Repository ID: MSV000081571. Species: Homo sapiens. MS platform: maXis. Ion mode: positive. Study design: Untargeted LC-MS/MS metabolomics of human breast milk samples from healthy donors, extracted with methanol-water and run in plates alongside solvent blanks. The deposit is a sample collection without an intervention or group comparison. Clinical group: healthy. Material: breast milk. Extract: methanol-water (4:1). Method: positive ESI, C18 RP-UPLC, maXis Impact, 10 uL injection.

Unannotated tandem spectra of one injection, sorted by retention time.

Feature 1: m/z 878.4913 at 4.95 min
226.1186  100; 211.1420  40; 183.1492  28; 198.1216  25; 227.1181  21; 217.1312  19; 511.2826  18; 453.2380  17; 197.1246  16; 624.3878  15; 533.3150  15; 187.1451  14; 136.0765  14; 169.1315  13

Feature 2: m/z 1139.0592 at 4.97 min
226.1169  100; 183.1488  71; 211.1441  62; 327.1673  34; 110.0707  31; 341.1811  30; 323.1674  27; 340.1675  27; 436.2527  26; 212.1432  22; 366.1321  19; 470.2381  19; 198.1231  18; 268.1674  17

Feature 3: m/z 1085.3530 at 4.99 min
226.1172  100; 211.1431  50; 183.1470  39; 436.2513  27; 327.1638  18; 227.1217  17; 511.2875  17; 268.1613  16; 354.1806  14; 282.1812  14; 437.2541  14; 507.2214  14; 169.1309  13; 217.1365  12

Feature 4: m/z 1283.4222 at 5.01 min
226.1170  100; 183.1483  49; 211.1452  45; 323.1728  37; 436.2554  35; 624.3722  30; 511.2852  23; 110.0715  22; 327.1668  22; 226.1539  21; 408.2638  21; 198.1241  20; 129.1010  19; 598.2965  16

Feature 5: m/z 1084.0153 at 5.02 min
226.1186  100; 211.1431  60; 183.1478  55; 436.2514  38; 323.1702  36; 598.3024  28; 327.1669  25; 470.2380  24; 624.3787  22; 309.1549  21; 354.1708  21; 511.2842  20; 169.1335  19; 410.2389  18

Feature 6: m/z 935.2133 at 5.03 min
226.1183  100; 183.1487  42; 211.1441  39; 323.1709  25; 354.1741  25; 436.2513  24; 115.0855  18; 339.2035  18; 217.1314  18; 136.0738  17; 198.1236  15; 624.3780  15; 410.2371  14; 327.1678  14

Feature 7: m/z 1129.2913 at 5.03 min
226.1175  100; 183.1474  69; 211.1413  57; 436.2525  47; 323.1690  40; 354.1762  36; 624.3796  29; 309.1602  27; 697.3659  26; 366.1370  25; 327.1626  25; 511.2833  23; 1059.6082  21; 204.0864  20

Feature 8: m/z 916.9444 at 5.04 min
226.1176  100; 183.1489  52; 211.1437  45; 640.3761  28; 624.3703  28; 323.1707  27; 354.1770  26; 198.1234  25; 511.2878  19; 507.2227  19; 753.4443  18; 436.2526  18; 640.8819  17; 226.1546  17

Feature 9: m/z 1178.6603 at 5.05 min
226.1181  100; 341.1830  52; 436.2512  33; 211.1434  19; 598.3009  17; 323.1714  17; 905.4830  17; 511.2856  15; 1060.6215  15; 327.1645  14; 183.1499  13; 533.3125  13; 507.2297  11; 887.4673  11

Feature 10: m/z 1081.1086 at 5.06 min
226.1181  100; 211.1435  66; 183.1491  58; 436.2516  36; 323.1698  33; 354.1767  32; 243.1409  26; 624.3717  26; 598.2967  19; 327.1706  19; 342.1867  18; 448.2354  17; 507.2252  17; 1060.6284  17

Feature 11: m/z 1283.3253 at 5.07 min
226.1186  100; 436.2586  45; 183.1474  41; 211.1447  40; 129.1016  35; 136.0747  28; 624.3723  28; 323.1705  27; 327.1656  27; 1059.6233  27; 598.3097  23; 268.1652  22; 511.2837  21; 1280.0687  21

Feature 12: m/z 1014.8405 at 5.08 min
226.1181  100; 183.1471  63; 436.2521  33; 211.1422  32; 624.3727  25; 217.1318  24; 323.1703  23; 245.1314  21; 511.2886  21; 342.1832  20; 354.1779  20; 327.1653  19; 198.1224  16; 598.3011  16

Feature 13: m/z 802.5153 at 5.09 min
226.1164  100; 211.1427  55; 183.1498  52; 507.2264  32; 640.3754  28; 217.1301  24; 199.1048  21; 598.3028  20; 226.1536  20; 233.1277  19; 115.0840  19; 444.2355  19; 327.1618  18; 624.3717  18

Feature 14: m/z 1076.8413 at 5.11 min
226.1179  100; 211.1445  64; 183.1496  60; 511.2863  29; 323.1711  26; 624.3690  25; 453.2427  24; 227.1224  24; 640.3795  23; 470.2434  22; 354.1746  22; 436.2572  21; 640.8827  19; 327.1673  18

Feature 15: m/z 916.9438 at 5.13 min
226.1185  100; 183.1480  57; 211.1437  50; 323.1718  41; 640.3745  34; 354.1748  33; 226.1522  26; 436.2545  22; 198.1219  22; 624.3710  22; 327.1664  22; 511.2893  21; 110.0701  21; 507.2212  20

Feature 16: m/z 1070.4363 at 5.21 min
226.1173  100; 211.1442  70; 183.1483  40; 323.1686  33; 436.2570  25; 354.1781  24; 327.1666  24; 198.1211  23; 753.4498  22; 507.2242  21; 453.2419  20; 624.3786  20; 339.2002  20; 905.4747  18

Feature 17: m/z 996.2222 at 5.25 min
226.1178  100; 183.1480  48; 211.1440  44; 323.1689  30; 436.2534  30; 697.3677  28; 354.1741  27; 598.2975  24; 624.3735  24; 268.1301  23; 286.1427  22; 381.2093  22; 197.1262  22; 227.1207  20

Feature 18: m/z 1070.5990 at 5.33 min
226.1192  100; 183.1488  76; 211.1427  70; 436.2525  38; 624.3652  30; 115.0851  28; 323.1686  27; 598.3062  26; 309.1535  25; 198.1240  24; 354.1784  23; 922.4971  21; 388.1607  21; 212.1454  20

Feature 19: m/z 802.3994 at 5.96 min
337.2731  100; 556.3031  81; 152.0703  36; 557.3085  35; 338.2825  26; 538.2921  19; 586.3095  15; 604.3243  15; 587.3148  10; 220.0371  9; 802.3881  8; 188.0930  8; 140.0712  7; 539.3000  7

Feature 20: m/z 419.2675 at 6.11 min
265.1312  100; 247.1205  40; 283.1428  17; 266.1331  16; 211.1008  12; 229.1071  10; 248.1232  8; 230.1172  3

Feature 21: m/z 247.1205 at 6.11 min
247.1214  100; 230.1138  18; 211.0992  14; 229.1075  14; 165.0395  13; 162.0925  12; 183.0578  11; 110.9752  11; 115.9963  10; 245.0985  10; 181.0378  10; 187.0654  9; 165.0204  9; 179.0220  9

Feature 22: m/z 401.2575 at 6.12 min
265.1309  100; 247.1215  46; 229.1099  23; 283.1445  19; 249.1552  12; 266.1310  10; 211.0991  8; 247.0907  5; 116.0059  3; 247.2490  3; 303.1553  2; 110.9795  2; 356.1532  2; 141.0294  2

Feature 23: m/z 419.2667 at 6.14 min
265.1321  100; 247.1227  62; 229.1084  21; 283.1340  10; 211.1019  8; 266.1316  7; 248.1215  5; 247.2955  4; 203.0617  4; 190.9661  4; 417.2380  3; 247.0226  3; 319.0746  3; 115.9607  3

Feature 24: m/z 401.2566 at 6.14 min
265.1311  100; 247.1214  60; 283.1427  14; 211.1007  12; 97.9934  9; 130.9778  8; 130.9985  8; 215.0188  7; 229.1116  7; 179.9925  7; 312.9899  7; 149.0598  6; 209.0132  6; 248.1268  6

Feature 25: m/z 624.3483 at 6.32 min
622.0286  100; 540.0067  11; 558.0185  6; 477.9896  5; 393.9706  3; 541.0083  3; 475.9945  3; 455.9864  2

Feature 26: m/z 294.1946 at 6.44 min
275.1517  100; 131.0002  40; 167.0217  34; 149.0110  32; 223.0460  30; 257.1437  26; 276.1533  14; 239.1299  14; 258.1419  13; 112.9894  8; 185.0313  6; 173.0998  6; 275.3088  6; 257.2081  5

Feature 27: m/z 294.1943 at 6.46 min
167.0214  100; 275.1522  91; 257.1378  51; 149.0134  40; 276.1555  29; 131.0006  24; 239.1314  19; 223.0556  16; 112.0298  14; 273.1353  13; 207.0528  8; 135.0015  8; 152.9600  8; 241.1131  8

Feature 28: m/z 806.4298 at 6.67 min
341.3040  100; 560.3318  73; 542.3317  24; 561.3390  22; 220.0370  19; 342.3030  17; 590.3486  13; 608.3561  12; 152.0684  12; 188.0900  11; 770.4219  9; 206.0998  8; 390.9963  8; 483.3173  8

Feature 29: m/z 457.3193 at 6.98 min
275.1519  100; 293.1634  65; 257.1415  24; 276.1541  16; 239.1313  11; 311.1719  11; 294.1651  5; 240.1337  5; 258.1518  4; 277.1862  3; 353.1967  2

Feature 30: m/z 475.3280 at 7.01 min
275.1524  100; 293.1636  41; 257.1430  12; 311.1719  10; 276.1559  9; 239.1265  7; 439.3071  5; 473.2365  5; 298.1755  5; 295.1711  4; 294.1632  4; 402.4964  4; 189.0167  3; 215.0185  3

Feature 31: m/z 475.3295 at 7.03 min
275.1545  100; 293.1620  46; 257.1376  18; 276.1527  14; 294.1680  8; 239.1324  7; 277.1502  6; 384.2331  5; 209.0391  5; 419.3703  5; 212.9781  5; 317.1729  5; 458.3144  5; 211.0245  4

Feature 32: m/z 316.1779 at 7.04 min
275.1517  100; 293.1635  49; 276.1576  28; 149.0589  27; 257.1443  24; 294.1640  14; 105.0339  14; 239.1307  14; 147.1173  7; 277.1532  7; 275.1978  6; 251.0655  6; 277.1834  6; 135.1221  5

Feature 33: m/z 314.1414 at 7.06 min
275.1512  100; 293.1643  55; 149.0574  45; 257.1412  21; 276.1490  19; 239.1320  18; 105.0318  12; 95.0868  9; 240.1378  6; 311.1669  6; 253.0834  6; 151.0298  6; 290.1534  5; 105.0953  5

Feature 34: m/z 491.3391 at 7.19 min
301.1678  100; 283.1599  40; 265.1476  20; 303.1805  14; 267.1572  13; 302.1734  11; 165.0069  9; 413.9866  9; 112.0252  9; 242.2218  8; 180.0796  8; 161.0274  7; 377.0974  7; 324.6582  7

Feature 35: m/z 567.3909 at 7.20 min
303.1839  100; 301.1665  42; 267.1636  19; 321.1940  16; 283.1608  16; 567.3970  15; 304.1855  14; 285.1726  13; 302.1738  9; 359.2087  8; 341.1989  5; 322.2010  5; 265.1445  4; 305.1933  3

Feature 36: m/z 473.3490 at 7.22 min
303.1841  100; 223.0482  63; 377.2205  50; 359.2119  48; 322.2264  41; 167.0218  35; 321.1972  25; 217.1293  24; 149.0113  23; 285.1726  23; 131.0006  21; 304.1863  18; 267.1623  15; 112.0260  13

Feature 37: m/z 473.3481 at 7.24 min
303.1845  100; 223.0472  63; 359.2106  57; 377.2199  45; 217.1274  36; 322.2267  34; 167.0214  30; 149.0113  26; 285.1731  24; 321.1951  23; 322.7267  22; 130.9994  17; 285.2395  17; 112.0287  16

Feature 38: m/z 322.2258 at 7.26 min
303.1824  100; 285.1751  49; 130.9996  36; 223.0490  31; 167.0225  30; 149.0078  25; 267.1620  19; 304.1908  17; 185.0372  12; 149.0321  10; 95.0832  10; 99.0207  8; 286.2614  7; 286.1740  7

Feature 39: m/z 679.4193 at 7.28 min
303.1849  100; 359.2085  37; 285.1698  23; 321.1936  20; 341.1981  15; 377.2169  15; 375.2483  13; 569.4122  13; 304.1893  11; 395.1891  8; 587.4144  7; 622.0371  6; 360.2139  6; 570.4101  6

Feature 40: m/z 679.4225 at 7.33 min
303.1857  100; 359.2085  44; 341.1981  27; 321.1907  27; 377.2209  25; 569.4072  24; 285.1749  22; 333.1730  16; 304.1870  11; 360.2160  10; 315.1632  9; 375.2502  8; 395.1910  8; 267.1684  8

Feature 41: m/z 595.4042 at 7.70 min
335.1900  100; 317.1791  71; 336.1925  18; 318.1807  15; 353.1946  3; 337.1939  3; 301.2025  2

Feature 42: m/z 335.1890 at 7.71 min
335.1894  100; 317.1792  74; 189.0026  14; 318.1800  12; 165.0040  11; 155.9860  11; 166.9978  10; 174.9889  10; 177.0233  10; 153.9930  9; 140.9830  9; 213.0045  8; 146.9946  7; 191.0381  7

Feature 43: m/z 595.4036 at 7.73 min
335.1894  100; 317.1797  56; 336.1939  16; 318.1814  15; 337.1966  4; 353.1998  3; 301.1976  3; 319.1883  2

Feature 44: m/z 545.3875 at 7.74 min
335.1885  100; 317.1797  65; 336.1926  18; 318.1810  10; 353.1969  6; 337.1959  3; 301.2032  3; 167.0227  2; 297.1379  2; 333.1573  2; 319.1838  2

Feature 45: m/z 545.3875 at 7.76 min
335.1899  100; 317.1801  62; 336.1929  13; 353.1977  7; 318.1805  4; 337.1930  4; 91.0549  3; 173.0477  2; 487.1730  2; 191.0431  2

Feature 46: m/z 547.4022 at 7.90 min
329.2001  100; 311.1890  96; 293.1804  24; 312.1934  17; 330.2021  16; 545.3770  4; 331.1992  3; 313.2218  3; 331.2379  2; 294.1840  2

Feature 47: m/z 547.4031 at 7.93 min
329.2019  100; 311.1916  92; 312.1973  28; 293.1790  27; 330.2097  14; 313.1904  12; 545.4025  11; 528.4791  9; 149.0160  8; 294.1809  7; 84.9635  7; 529.4972  7; 313.2738  7; 124.0608  6

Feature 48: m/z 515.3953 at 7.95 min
331.2160  100; 223.0481  84; 350.2575  79; 231.1414  67; 387.2412  60; 313.2033  50; 167.0223  32; 350.7599  28; 130.9996  27; 149.0118  26; 295.1935  25; 405.2513  23; 313.2701  21; 332.2179  21

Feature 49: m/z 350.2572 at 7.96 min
331.2143  100; 313.2747  38; 313.2042  28; 167.0208  24; 130.9988  21; 149.0124  20; 295.1966  18; 223.0548  14; 109.1025  11; 95.0865  11; 332.2151  10; 91.0531  9; 239.2371  9; 275.2544  8

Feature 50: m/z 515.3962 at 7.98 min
331.2158  100; 223.0489  97; 350.2565  78; 231.1430  56; 387.2415  54; 405.2510  41; 350.7585  33; 112.0280  28; 313.2024  27; 167.0217  25; 295.1939  23; 332.2165  19; 388.2444  17; 149.0116  17

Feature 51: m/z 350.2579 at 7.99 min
331.2156  100; 313.2096  30; 223.0526  30; 131.0012  28; 313.2721  20; 174.9886  15; 295.1974  15; 167.0214  15; 327.1604  14; 116.9826  14; 332.2251  14; 143.0008  11; 211.0204  11; 311.1893  10

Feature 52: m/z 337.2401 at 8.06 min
189.0062  100; 319.1952  78; 174.9891  52; 203.0179  49; 166.9988  45; 131.0007  40; 140.9845  38; 170.9934  34; 191.0018  27; 172.9893  26; 153.0198  26; 333.1538  25; 320.1942  25; 157.0156  25

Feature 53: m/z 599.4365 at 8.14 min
337.2049  100; 319.1932  25; 338.2098  20; 355.2160  17; 356.2237  4; 320.2010  3; 321.2269  2; 339.2129  2

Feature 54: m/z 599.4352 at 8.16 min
337.2053  100; 319.1945  26; 338.2086  26; 355.2139  22; 339.2089  6; 320.1970  5; 356.2207  4; 321.2305  2

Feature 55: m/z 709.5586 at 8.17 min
379.2822  100; 353.2666  40; 380.2874  24; 337.1688  14; 354.2705  7; 381.2864  6; 369.2082  4; 339.1640  3; 203.0220  3; 338.1816  2; 335.1450  2

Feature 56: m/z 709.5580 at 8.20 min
379.2828  100; 353.2660  40; 380.2833  25; 337.1687  7; 339.1633  4; 354.2693  4; 189.0061  4; 325.2043  3; 335.1561  3; 367.2897  3; 355.2722  2; 426.3140  2; 213.0399  2; 215.0192  2

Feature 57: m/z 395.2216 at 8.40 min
189.0048  100; 174.9886  87; 170.9960  35; 130.9970  27; 331.1798  24; 167.0357  24; 157.0162  20; 181.0500  19; 153.0185  19; 203.0226  18; 367.1997  18; 176.9989  18; 160.9711  17; 158.9934  17

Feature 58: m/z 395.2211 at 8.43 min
174.9892  100; 189.0055  79; 191.0049  30; 177.0037  25; 148.9650  22; 149.0122  19; 156.9779  19; 184.0753  18; 130.9992  18; 209.0799  17; 118.9665  17; 185.0175  16; 181.0501  15; 171.0298  15

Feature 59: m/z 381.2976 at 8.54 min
174.9895  100; 189.0052  98; 185.0114  67; 170.9964  45; 203.0224  44; 191.0006  43; 167.0341  36; 199.0269  32; 161.0101  31; 195.0668  29; 181.0538  29; 130.9999  28; 142.9968  27; 157.0147  27

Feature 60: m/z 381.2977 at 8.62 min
189.0047  100; 174.9898  65; 199.0252  54; 185.0090  51; 170.9946  49; 142.9987  44; 381.2956  41; 203.0215  41; 191.0003  40; 171.0284  30; 161.0123  28; 149.0098  28; 157.0162  26; 167.0368  26

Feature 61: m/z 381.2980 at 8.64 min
189.0066  100; 185.0112  100; 170.9957  71; 381.2981  65; 174.9903  63; 191.0021  60; 199.0259  55; 203.0220  49; 157.0169  40; 143.0003  39; 187.0064  38; 176.9845  34; 153.0214  33; 161.0094  33

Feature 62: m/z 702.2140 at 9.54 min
355.0705  100; 299.0612  73; 359.0294  53; 223.0642  45; 356.0721  34; 285.0102  26; 167.0534  25; 371.1013  19; 373.0828  18; 225.0442  18; 300.0598  17; 360.0284  17; 341.0189  17; 429.0899  17

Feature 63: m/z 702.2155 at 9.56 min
355.0707  100; 359.0303  57; 223.0640  53; 299.0606  50; 356.0702  35; 285.0114  35; 360.0292  28; 300.0603  26; 167.0554  22; 373.0829  20; 371.1052  19; 224.0670  18; 429.0900  18; 225.0415  17

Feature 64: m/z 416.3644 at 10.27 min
151.0749  100; 191.1070  34; 416.3666  20; 150.0669  14; 152.0796  12; 177.0925  6; 107.0479  5; 124.0833  4; 123.0799  3; 164.0808  3; 122.0727  3; 135.0777  3; 153.0818  2

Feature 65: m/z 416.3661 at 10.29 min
151.0757  100; 191.1065  30; 416.3640  25; 150.0674  23; 152.0796  13; 123.0794  6; 177.0910  5; 192.1120  5; 163.1095  5; 153.0840  4; 164.0874  3; 174.0969  3; 151.1118  3; 165.0896  3

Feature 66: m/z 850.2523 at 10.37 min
355.0703  100; 371.1018  47; 299.0622  44; 359.0305  40; 356.0724  39; 223.0650  28; 429.0876  27; 285.0097  23; 373.0860  17; 300.0626  16; 445.1180  16; 225.0450  16; 357.0724  14; 167.0557  12

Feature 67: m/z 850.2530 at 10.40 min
355.0707  100; 356.0707  37; 359.0265  35; 299.0604  32; 223.0636  32; 371.1038  30; 429.0876  23; 285.0114  21; 357.0734  20; 300.0658  15; 373.0857  14; 297.0814  14; 341.0198  13; 430.0923  12

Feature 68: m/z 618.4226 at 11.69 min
540.0067  100; 558.0095  75; 371.9754  35; 247.9297  31; 133.0869  31; 415.9677  29; 476.0384  28; 177.1090  27; 351.9644  25; 411.9797  24; 287.9482  23

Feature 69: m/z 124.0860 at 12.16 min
124.0859  100; 107.0578  8; 109.0760  8; 106.0664  6; 108.0724  6; 92.0487  6; 121.0929  5; 83.0606  5; 104.0572  4; 122.0776  4; 121.9668  3; 77.0386  3; 122.0938  3
